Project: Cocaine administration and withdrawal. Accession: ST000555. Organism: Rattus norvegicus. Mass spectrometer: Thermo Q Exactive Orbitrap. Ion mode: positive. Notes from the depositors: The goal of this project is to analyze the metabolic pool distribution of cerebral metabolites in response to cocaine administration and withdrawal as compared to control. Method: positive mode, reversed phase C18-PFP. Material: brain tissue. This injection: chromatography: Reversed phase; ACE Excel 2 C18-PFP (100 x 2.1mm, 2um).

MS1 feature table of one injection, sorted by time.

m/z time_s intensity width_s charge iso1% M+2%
180.1 96 6.2e5 2 - - -
371.1 97 5.4e5 2 1 21 5
288.2 97 3.0e5 2 1 16 -
285.0 98 2.5e5 2 1 15 -
183.1 100 2.6e5 2 - - -
145.2 100 1.3e5 20 - - -
198.1 101 2.9e5 2 1 20 -
285.0 101 1.7e5 2 1 20 -
179.2 101 1.4e5 2 - - -
423.3 102 1.5e5 2 1 8 -
243.2 104 1.3e5 2 - - -
209.1 104 1.1e7 2 1 10 1
416.8 104 3.0e5 1 1 23 -
298.0 104 1.7e5 2 1 16 -
249.1 106 1.6e5 2 - - -
251.2 110 1.4e5 2 1 19 -
239.1 111 1.4e5 2 1 17 -
360.1 111 3.7e5 2 1 22 5
413.9 111 2.0e5 2 1 22 10
174.2 112 2.3e7 2 1 8 1
347.0 112 6.2e5 2 1 23 -
346.2 112 1.9e5 2 - - -
151.2 112 1.9e5 2 - - -
173.4 112 1.3e6 2 - - -
247.1 112 3.7e5 2 1 14 -
96.1 112 2.3e5 8 - - -
243.4 112 1.3e5 2 - - -
172.3 112 1.3e5 2 - - -
339.0 113 1.7e5 2 1 17 12
166.1 113 2.2e7 2 1 9 1
330.8 113 7.4e5 2 1 20 -
198.1 114 3.5e6 2 1 9 1
277.1 114 1.5e5 2 1 16 -
95.6 115 1.3e5 6 - - -
328.1 116 1.3e6 2 1 17 3
360.2 116 2.9e5 2 1 18 -
257.1 116 1.5e5 2 - - -
343.2 118 1.8e5 2 - - -
210.0 118 1.4e5 3 - - -
520.0 118 6.6e5 2 1 26 8
269.1 118 1.0e6 2 1 12 6
196.1 118 3.5e5 2 - - -
382.2 118 1.4e5 2 1 23 -
133.1 120 2.1e5 2 1 10 -
150.1 120 1.7e5 2 - - -
451.6 121 1.5e5 2 - - -
460.9 121 1.3e5 2 1 23 18
220.2 122 3.5e6 2 1 10 2
438.7 122 3.0e5 2 1 16 -
384.2 122 2.2e5 2 1 26 -
519.9 123 1.4e5 2 1 22 -
358.0 123 2.1e6 2 1 16 4
374.9 123 8.6e5 2 1 16 4
714.9 123 5.0e5 1 1 38 12
316.3 123 1.5e5 2 1 15 -
357.4 124 2.3e5 4 - - -
374.2 124 1.5e5 3 - - -
342.0 124 1.7e5 2 1 16 11
189.1 124 1.7e5 2 1 15 -
419.9 124 1.5e5 2 1 15 8
212.1 125 1.3e5 2 - - -
418.1 125 1.3e5 2 - - -
438.8 126 3.0e5 2 - - -
96.1 126 2.3e5 3 - - -
238.2 127 1.4e5 2 - - -
469.4 127 7.9e5 2 - - -
625.3 127 4.9e5 3 1 8 5
375.7 127 2.5e5 2 - - -
403.1 128 1.5e5 2 1 27 -
357.9 129 2.2e5 2 1 20 -
95.9 129 2.0e5 11 - - -
186.1 129 1.8e5 19 - - -
162.1 129 1.6e5 2 - - -
227.2 129 2.1e5 7 1 19 -
501.2 131 3.1e5 2 1 28 11
499.1 131 2.9e5 2 1 31 -
367.1 132 8.5e5 2 1 19 3
418.3 132 2.2e5 2 - - -
210.1 133 1.7e7 2 1 13 2
419.0 133 6.5e5 1 1 27 7
404.9 133 4.6e5 2 1 21 8
209.2 133 1.4e6 2 - - -
196.1 133 1.1e6 2 1 10 -
414.0 133 4.1e5 2 1 32 -
413.3 133 1.8e5 2 - - -
399.9 133 3.6e5 2 1 19 6
471.8 133 2.1e5 2 1 22 -
288.3 133 1.8e5 3 1 15 -
707.1 133 1.3e5 2 1 25 -
205.1 134 3.1e7 2 1 11 1
408.9 134 2.1e6 1 1 23 3
188.2 134 2.2e5 2 1 16 -
408.2 134 1.5e5 3 - - -
256.0 135 7.0e5 2 1 11 -
316.3 138 1.7e5 2 1 22 -
459.6 138 2.6e5 3 1 12 -
130.2 141 2.8e6 2 1 9 -
95.9 145 2.7e5 10 - - -
813.2 147 1.5e5 2 1 74 -
375.1 147 1.3e5 2 1 20 -
300.1 148 5.7e5 2 1 13 -
596.2 148 5.2e5 2 - - -
114.2 148 3.6e5 3 1 14 -
477.2 148 1.8e5 2 1 10 -
224.1 148 2.8e5 2 1 17 -
354.1 149 1.4e5 2 1 18 -
227.2 152 3.8e5 18 - - -
598.2 152 1.6e5 3 - - -
197.1 153 8.3e5 2 - - -
198.1 153 2.4e5 2 - - -
402.5 153 1.4e5 3 - - -
536.3 153 1.9e5 3 - - -
416.1 153 2.8e5 3 1 27 17
552.7 153 2.7e5 2 - - -
186.0 154 3.3e6 2 - - -
170.2 154 2.3e6 2 1 12 -
187.0 154 8.7e5 2 1 15 -
359.0 154 5.7e5 2 - - -
337.8 154 5.6e5 2 1 23 -
360.0 154 3.0e5 2 - - -
191.1 154 2.4e5 2 - - -
364.1 154 1.6e5 2 - - -
432.7 154 1.5e5 2 1 19 -
363.2 154 1.3e5 2 - - -
169.2 154 8.4e6 2 - - -
168.3 154 1.9e6 2 - - -
336.8 154 1.2e6 2 - - -
336.0 154 4.4e5 2 - - -
358.1 154 2.5e5 2 - - -
335.1 154 2.0e5 2 - - -
448.1 154 1.4e5 3 - - -
352.8 155 6.1e5 2 1 27 6
351.9 155 2.4e5 2 - - -
261.2 155 2.2e5 2 1 13 -
185.1 156 6.9e6 2 - - -
368.8 156 3.3e6 2 1 17 4
202.0 156 1.1e6 2 1 14 -
368.0 156 6.7e5 2 - - -
201.3 156 3.1e5 2 - - -
390.9 156 2.4e5 2 1 21 18
207.2 156 1.5e5 2 - - -
606.0 156 1.4e5 2 - - -
444.7 156 1.4e5 2 - - -
385.6 156 4.8e5 2 1 11 -
592.1 156 1.6e5 3 - - -
531.7 157 1.5e5 5 - - -
401.8 157 3.2e5 3 1 15 -
401.2 157 1.6e5 3 - - -
567.1 158 3.6e5 2 - - -
415.7 158 2.5e6 2 1 17 3
357.0 158 1.6e6 2 1 21 3
414.0 158 3.7e5 2 - - -
414.9 158 3.0e5 2 - - -
831.0 158 2.1e5 2 - - -
569.0 159 1.5e5 4 - - -
235.2 159 5.2e5 2 1 17 -
344.2 159 4.2e5 2 1 15 5
190.1 160 3.4e5 4 1 16 -
502.4 160 1.4e5 2 - - -
627.9 161 2.0e5 2 - - -
302.3 162 2.2e5 2 1 22 -
598.0 162 1.7e5 2 1 13 -
268.0 162 1.5e5 2 1 19 14
251.1 162 1.5e5 2 1 17 -
449.9 163 1.6e5 1 1 31 -
200.1 164 4.8e7 2 1 11 28
362.0 164 3.3e6 2 1 17 -
398.7 164 1.4e6 2 1 26 -
364.1 164 1.0e6 2 1 20 4
400.7 164 8.3e5 2 1 22 21
559.4 164 3.0e5 3 - - -
398.0 164 2.1e5 2 - - -
347.9 164 1.4e5 2 1 22 -
874.8 164 8.3e5 3 - - -
699.0 164 3.9e5 4 - - -
931.5 164 2.3e5 2 1 57 -
367.7 164 2.0e5 2 1 26 -
699.6 164 1.8e5 2 - - -
875.4 165 6.7e5 4 1 6 4
656.6 165 3.4e6 2 - - -
525.5 165 1.2e6 2 - - -
670.0 165 1.7e5 3 1 25 -
438.0 165 1.4e5 3 - - -
502.9 166 2.7e5 2 - - -
495.7 166 4.0e5 2 - - -
618.5 166 1.6e5 2 - - -
660.3 167 1.3e5 3 - - -
245.2 167 2.1e5 2 1 23 10
539.1 168 5.9e5 2 1 26 8
739.9 168 6.4e5 3 - - -
592.2 168 5.3e5 2 1 9 8
655.5 168 2.3e5 3 - - -
492.2 169 4.9e5 3 - - -
970.3 169 4.2e5 3 - - -
655.8 169 3.5e5 4 - - -
166.1 169 2.8e5 8 - - -
808.8 169 2.3e5 3 - - -
652.2 169 1.3e5 4 - - -
388.2 169 4.7e5 2 1 22 4
647.8 170 1.6e5 3 - - -
